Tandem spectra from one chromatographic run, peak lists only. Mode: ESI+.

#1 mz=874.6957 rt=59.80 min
mass	intensity
309.2869	110
454.4527	90
459.2485	97
562.2976	96
567.0041	97
589.6381	219
590.4203	175
657.1844	308
689.6228	954
691.5583	31
707.5201	218
714.7556	88
718.6036	136
733.3677	132
786.3722	96
787.6942	363
794.0994	214
811.8247	112
815.7117	1000
828.7715	55
831.7825	77
856.6461	639
857.8228	226

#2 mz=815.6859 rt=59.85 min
mass	intensity
184.0031	1000
185.0746	294
186.0969	72
630.7745	25
674.6935	107
717.6442	23
752.5726	20
756.7249	83
772.6987	44
797.7968	141

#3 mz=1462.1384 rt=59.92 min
mass	intensity
339.3409	78
340.3006	54
341.2705	47
364.3043	48
365.2854	90
368.3454	62
392.3206	362
393.3248	124
394.3546	72
463.2095	45
565.5903	51
589.6510	177
590.6172	192
591.6259	107
706.7333	43
712.6659	52
713.6996	50
730.5675	1000
731.6680	877
732.6531	743
741.8949	55
952.9288	67
954.4844	140
981.0247	60
981.8024	199
982.9218	305
1320.0907	64
1443.8993	56

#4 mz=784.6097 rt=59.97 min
mass	intensity
95.0853	30
124.9994	26
146.9812	158
184.0728	1000
185.0761	82
186.0780	23
252.2672	43
253.2719	44
264.2678	227
265.2713	210
266.2739	57
358.3088	20
359.3125	29
579.5312	42
601.5200	42
643.5899	96

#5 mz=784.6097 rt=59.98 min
mass	intensity
183.9268	24
185.0853	35
265.3243	47
575.5162	22
592.6984	74
602.6924	142
603.6178	328
604.6799	1000
605.6258	45
606.6781	107
620.9347	71
621.7385	249
622.7094	561
643.6432	162
686.9127	44
725.6019	44
766.6475	38

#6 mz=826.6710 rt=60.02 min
mass	intensity
91.0539	30
93.0696	40
95.0851	52
105.0691	22
109.1012	32
120.9657	162
124.9996	29
133.0992	22
145.9976	30
164.0077	236
184.0727	1000
185.0766	122
186.0781	52
247.9536	21
335.3299	84
413.7608	21
473.2960	25
487.2204	131
495.1470	20
655.7252	23
684.6038	25
685.5265	190
685.6228	208
711.4956	21
783.5286	270

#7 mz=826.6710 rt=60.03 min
mass	intensity
184.1957	83
442.4098	34
505.2633	38
641.7263	25
683.7632	144
685.0895	228
685.7817	1000
703.7780	65
767.6085	34
783.7170	670
784.5549	59
808.8676	84

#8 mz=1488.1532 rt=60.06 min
mass	intensity
339.2230	249
367.3221	437
390.3148	943
391.3364	425
392.2713	398
449.4860	330
546.3601	204
565.7672	188
591.8319	305
615.7532	536
731.3951	750
732.1281	637
732.8325	242
756.7285	512
757.7350	1000
758.6082	996
782.8178	186
783.4518	173
784.6512	396
876.9014	221
979.3540	279
979.9683	344
981.1279	150
1008.0853	378
1009.0848	284
1175.9733	172
1305.4193	235
1426.9292	319

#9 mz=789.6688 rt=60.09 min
mass	intensity
184.0285	1000
185.0325	118
479.2654	82
523.5332	140
533.5936	117
551.4304	122
604.6708	41
771.8730	73

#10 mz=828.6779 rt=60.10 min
mass	intensity
183.9667	137
647.9269	30
648.7444	29
685.6456	72
686.9702	44
687.6936	348
705.6268	35
769.6476	126
785.5730	355
810.7017	1000
811.4899	63

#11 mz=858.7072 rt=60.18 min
mass	intensity
108.0084	37
120.9652	60
126.9338	41
184.0730	132
207.9977	245
221.8874	40
252.2674	186
264.2677	1000
282.2783	139
282.3290	56
327.3398	44
356.3540	53
489.3665	41
590.5952	113
602.5835	496
604.6078	72
620.5928	169
651.5340	56
673.5081	132
712.8452	44
748.1078	44
807.3054	48
814.2079	45

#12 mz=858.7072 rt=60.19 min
mass	intensity
620.6615	119
638.6724	43
673.6514	37
771.5304	22
782.6541	1000
800.5348	192

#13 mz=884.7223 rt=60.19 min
mass	intensity
104.8735	23
121.1005	39
121.1331	25
163.9095	25
175.0376	22
184.0728	59
241.1723	26
252.2683	175
264.2680	1000
282.2786	122
354.2326	27
354.6833	29
361.3218	26
382.3658	38
434.9662	25
574.9504	26
616.6006	128
628.6039	341
630.6174	55
646.6127	106
680.2222	27
684.9830	27

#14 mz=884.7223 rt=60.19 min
mass	intensity
646.7094	123
664.6828	49
808.6776	1000
809.5021	23
826.8097	114

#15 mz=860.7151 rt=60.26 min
mass	intensity
621.7273	35
622.7513	63
640.7260	24
675.6901	35
773.7117	24
783.8713	120
784.7546	1000
802.2145	57
802.8311	101
842.5215	26

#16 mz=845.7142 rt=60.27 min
mass	intensity
124.9996	28
184.0727	1000
185.0763	290
186.0770	198

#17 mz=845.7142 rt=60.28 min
mass	intensity
183.9637	672
186.0632	753
233.2570	478
506.1634	306
533.5004	568
580.4264	180
592.2754	956
722.9127	682
737.7817	427
743.0814	641
767.9608	652
773.8568	652
804.3107	1000

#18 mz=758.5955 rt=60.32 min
mass	intensity
184.0632	139
292.3407	22
293.3147	36
294.2819	25
340.3443	39
365.1938	99
367.3655	52
368.2437	81
369.4066	96
390.3134	471
391.3740	636
392.3205	188
394.2701	47
444.4195	42
446.3218	39
503.5974	70
546.5999	26
573.5797	36
617.6641	1000
658.5142	39
660.7452	43
670.7656	84
678.5658	44
740.8098	159

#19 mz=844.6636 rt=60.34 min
mass	intensity
184.0009	1000
185.0499	206
186.0816	87
506.4037	40
580.4952	20
786.8577	24

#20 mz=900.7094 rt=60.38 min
mass	intensity
232.1036	61
360.1254	53
454.4410	78
506.3383	88
579.4678	114
583.5860	70
614.6892	82
627.4476	44
630.7711	53
644.5212	77
715.5380	80
758.6158	75
759.4635	201
813.7228	73
844.4692	399
845.4423	124
850.4084	109
855.6395	84
856.9789	92
857.7233	207
858.7842	71
864.7350	102
865.9540	48
866.6694	56
874.3711	57
882.1398	261
883.1462	160
900.6960	1000

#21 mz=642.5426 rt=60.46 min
mass	intensity
177.1669	61
259.1969	60
262.2556	213
267.2629	59
292.3224	65
309.1360	86
310.0011	74
311.0901	100
334.4141	60
373.2090	76
385.1996	64
396.9418	65
408.4992	149
438.6931	61
451.5016	76
502.5205	90
520.4254	67
535.2808	190
568.5195	57
574.3097	111
577.5425	88
578.6379	73
582.6044	107
584.5312	72
597.6405	798
606.5446	222
624.6933	1000
625.5339	298

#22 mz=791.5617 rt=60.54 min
mass	intensity
184.0784	1000
184.9966	121
295.3438	83
296.3401	63
383.3372	44
611.7073	106
629.7886	105
650.9327	358
732.7683	161
748.5868	290
772.6239	62

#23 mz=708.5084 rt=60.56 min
mass	intensity
153.0406	211
167.0898	132
175.0935	126
260.7700	362
266.2798	153
409.4757	57
481.7062	362
520.5789	242
524.1170	144
563.5637	241
581.2471	210
582.4038	98
609.7173	137
624.6430	249
649.7247	263
663.2842	1000
700.9681	168

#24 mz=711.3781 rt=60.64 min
mass	intensity
264.3195	323
337.2674	171
339.2346	60
339.9579	63
349.4102	84
355.3542	72
419.3513	66
425.3305	86
436.3023	61
439.3428	68
441.3497	194
442.3059	267
487.5149	62
525.5150	61
530.6337	379
548.5671	71
565.7646	141
572.6135	60
581.3713	65
587.4840	71
590.6512	407
591.6643	668
612.6793	1000
613.6666	546
665.5364	128
674.6848	114
692.6938	240
695.1816	82

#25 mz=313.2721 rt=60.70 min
mass	intensity
67.0979	22
83.1105	157
95.1042	292
99.1253	27
109.0723	230
111.1141	72
117.1057	21
123.1262	151
137.1294	168
139.1438	62
151.1259	92
187.1909	22
205.0029	20
221.1992	106
239.2029	929
257.2064	1000
295.3608	24

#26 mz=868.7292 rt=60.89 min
mass	intensity
184.0116	58
630.6708	148
648.6253	96
792.7159	1000
810.6830	699
811.6938	27

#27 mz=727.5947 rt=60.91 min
mass	intensity
201.1241	109
323.1329	111
339.3346	117
364.3184	419
365.8079	178
366.4469	240
388.3657	223
487.2695	212
517.0428	112
521.5323	145
547.6893	188
565.3871	111
576.7032	114
586.6678	1000
629.7537	224
664.7095	340
666.7014	121
670.3765	109
678.5367	122
682.6234	369
683.6080	129
684.7274	711
685.7051	343
692.7538	180
704.9681	187
708.6436	402
709.8611	938
710.5941	564

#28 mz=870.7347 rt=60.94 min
mass	intensity
124.9993	37
184.0727	1000
185.0765	206
186.0773	76
252.2668	43
253.2736	38
264.2679	560
265.2709	438
266.2743	111
282.2783	41
283.2816	45
602.6091	22
614.6107	49
631.6168	26
632.6232	90
794.6803	23

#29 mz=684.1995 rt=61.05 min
mass	intensity
149.0446	476
167.0551	144
209.0112	23
221.0839	383
223.0631	68
225.0425	409
227.0215	26
239.0944	203
266.9985	32
268.9780	20
281.0505	140
285.0090	388
299.0611	213
324.9859	76
341.0170	537
342.9961	41
344.9756	27
355.0693	293
359.0277	1000
400.9839	124
418.9944	88
429.0879	57
475.0027	30

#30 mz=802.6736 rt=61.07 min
mass	intensity
91.9345	54
106.8630	73
142.0509	68
164.0077	161
184.0727	1000
241.9699	62
251.8364	58
281.7800	67
291.1274	83
330.3727	72
357.9609	76
422.6544	69
427.8961	80
453.4961	86
539.4500	64
681.3193	71
690.2444	71
694.1557	62
759.5179	150

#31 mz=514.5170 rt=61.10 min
mass	intensity
209.2394	751
223.2440	273
240.2402	538
405.4249	410
445.8872	944
458.4306	577
496.8228	1000

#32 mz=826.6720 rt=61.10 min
mass	intensity
124.9996	35
184.0729	600
664.6143	17
826.6635	1000

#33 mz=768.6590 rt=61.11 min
mass	intensity
252.2682	115
253.2716	108
254.2751	33
264.2683	960
265.2715	1000
266.2747	292
282.2788	106
283.2822	106
284.2853	33
341.3600	27
588.5997	42
590.6137	52
606.6083	39

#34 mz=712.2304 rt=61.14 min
mass	intensity
177.0872	110
184.1962	84
266.2616	64
294.3177	1000
343.1898	156
390.2505	227
429.2719	489
430.1555	217
439.3328	95
448.2692	319
453.3536	272
454.3933	75
545.5411	129
550.5244	84
577.5012	120
584.5077	159
615.7711	224
633.4456	251
668.1039	346
677.5104	146
681.4084	267
694.6479	121
695.6036	237

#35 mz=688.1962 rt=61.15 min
mass	intensity
149.0444	447
151.0408	156
221.0836	275
222.0842	146
223.0800	250
225.0428	306
227.0388	263
239.0941	170
241.0901	135
287.0047	199
301.0573	139
341.0162	157
342.0173	193
343.0141	546
344.0144	251
345.0135	172
355.0687	194
356.0710	221
357.0664	530
358.0666	222
359.0318	354
360.0273	343
361.0248	1000
362.0255	408
363.0226	415
431.0853	265
432.0856	171
433.0827	211

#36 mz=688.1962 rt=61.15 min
mass	intensity
184.0908	125
326.8024	131
331.3524	433
373.3616	158
431.1433	322
433.1200	1000
613.7088	802
641.4763	115
669.4005	698
670.9227	328

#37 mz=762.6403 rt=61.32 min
mass	intensity
184.0222	1000
185.0524	59
577.5599	124
583.7317	65

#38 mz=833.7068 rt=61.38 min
mass	intensity
184.0267	1000
185.1008	81
649.7230	217
736.6714	51
747.5640	285
775.7726	29
791.4888	29
816.8778	88

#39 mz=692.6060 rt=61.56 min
mass	intensity
383.2306	31
409.3072	23
436.3263	30
505.3721	31
551.5685	57
577.5936	88
628.8760	29
629.6469	27
632.4895	37
646.8445	51
647.6094	101
657.6091	35
674.6834	1000
675.6221	131

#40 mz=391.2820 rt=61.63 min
mass	intensity
95.1051	36
135.1306	48
145.0921	44
149.0172	338
151.1147	64
161.1578	54
163.1054	85
165.0962	52
167.1193	59
219.2607	64
233.0327	27
242.2864	45
247.1987	57
257.2507	42
261.2454	213
263.1504	44
264.1786	62
267.1536	77
271.2825	28
279.2779	97
294.3694	1000
295.3420	57
299.2795	315
315.3058	50

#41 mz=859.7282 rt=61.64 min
mass	intensity
110.0213	42
120.9658	208
124.9988	21
184.0728	830
185.0766	166
186.0772	117
207.9974	1000
209.0007	74
652.5376	110
673.5074	23
674.5177	308
692.5256	29

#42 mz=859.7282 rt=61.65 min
mass	intensity
208.0143	38
415.3206	11
437.4820	12
466.4928	18
475.4463	12
478.4977	17
488.2531	9
499.1746	10
500.5973	18
503.5454	12
506.2940	27
507.4111	56
520.0964	9
589.7639	10
652.6442	120
668.6288	10
673.6290	33
674.6115	288
733.9341	11
753.7848	12
761.7361	35
771.6598	14
772.5962	122
804.8593	9
816.0214	10
840.8010	26
842.2657	20
859.7341	1000

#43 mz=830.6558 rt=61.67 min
mass	intensity
184.0600	553
184.7836	23
294.2662	47
341.2647	52
410.8219	22
414.2806	153
439.3679	28
506.4151	22
519.4886	67
537.5871	111
538.3496	74
574.6228	62
633.7515	58
667.9375	79
668.8574	56
670.5110	31
689.5961	255
694.5913	72
707.5989	146
732.7527	118
784.9561	133
787.5576	1000
796.6769	40
813.2511	138
813.8574	24

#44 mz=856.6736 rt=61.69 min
mass	intensity
183.9642	1000
425.1844	27
498.5592	33
574.3495	38
592.4304	43
649.3304	23
759.9198	22
769.6611	46
796.7173	317
797.7020	724
798.5182	28
799.3721	28
813.8174	54
820.5762	22

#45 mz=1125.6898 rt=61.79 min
mass	intensity
332.1463	37
474.2754	70
475.3088	46
499.2697	48
503.5484	26
513.1036	42
560.5718	48
593.3462	37
626.4717	35
651.4365	27
652.7545	27
720.6628	30
899.6332	208
900.5244	49
912.1360	61
954.1056	29
955.5208	908
956.1221	95
984.5944	58
1011.5935	1000
1013.4861	83
1035.6997	31
1037.0764	39
1067.7441	331
1090.8164	30
1092.5112	54
1107.0912	45
1107.9266	139

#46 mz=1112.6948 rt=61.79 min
mass	intensity
619.1404	116
675.2039	388
731.2654	807
787.3286	1000
843.3897	650
899.4540	110

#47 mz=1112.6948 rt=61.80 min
mass	intensity
899.4982	74
955.5513	427
1011.5950	1000
1012.5060	29
1067.6467	767
1068.4821	29

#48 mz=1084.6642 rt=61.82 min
mass	intensity
334.3622	27
449.3585	44
461.3456	36
474.1531	61
478.4718	28
509.1362	26
615.3798	21
652.7590	25
727.9572	21
731.6782	31
745.7079	21
837.9640	21
955.0632	35
980.9535	20
997.0408	28
1011.6028	112
1025.9589	37
1027.1958	32
1048.9609	37
1057.1644	33
1067.7295	1000
1069.5458	33

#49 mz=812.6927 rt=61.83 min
mass	intensity
94.0597	44
95.0837	42
106.8811	46
120.9652	158
124.1419	41
184.0727	874
185.0761	127
207.9971	1000
215.2672	48
248.2006	44
260.7076	44
284.2929	235
441.2613	44
450.9827	37
600.7766	43
605.5471	250
627.5356	130
632.6330	441
633.7622	40
639.2358	49
794.6729	46

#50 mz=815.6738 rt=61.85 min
mass	intensity
183.9771	692
549.3507	26
559.4944	28
628.5755	61
629.6551	183
630.5508	1000
631.3729	26
635.6007	37
651.6262	270
652.7047	588
653.6979	869
654.5729	27
659.8218	26
673.6183	38
674.6180	779
675.6255	49
678.4916	23
715.6431	36
717.5756	930
728.5226	75
752.6965	23
755.6589	55
756.8314	101
757.6389	27
771.7119	147
772.5488	525
797.7330	870
798.6028	29

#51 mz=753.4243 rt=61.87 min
mass	intensity
361.3204	238
362.3194	244
364.2739	433
365.2995	242
389.3624	94
390.4630	193
391.3655	64
392.3175	1000
393.2822	770
393.9224	20
413.3123	31
469.2431	41
487.4695	27
570.7809	27
585.7958	24
612.6569	36
629.7346	45
630.6227	43
633.8079	23
655.6018	78
694.6136	634
695.6820	69
709.6962	70
710.6335	476
711.6151	40
735.6639	519
736.6542	222

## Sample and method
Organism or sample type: Mus musculus
Instrument: LTQ Orbitrap Velos
Preparation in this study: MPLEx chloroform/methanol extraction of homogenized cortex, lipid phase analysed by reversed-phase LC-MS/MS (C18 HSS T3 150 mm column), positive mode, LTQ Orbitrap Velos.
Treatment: mock (PBS)
Time: 2 days
Material: brain cortex
Strain: C57BL/6J
Extract: MPLEx chloroform/methanol, lipid phase
Method: LC-MS/MS lipidomics, positive mode, C18 150 mm
Title: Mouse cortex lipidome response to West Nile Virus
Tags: omics, lipidomics, WNV
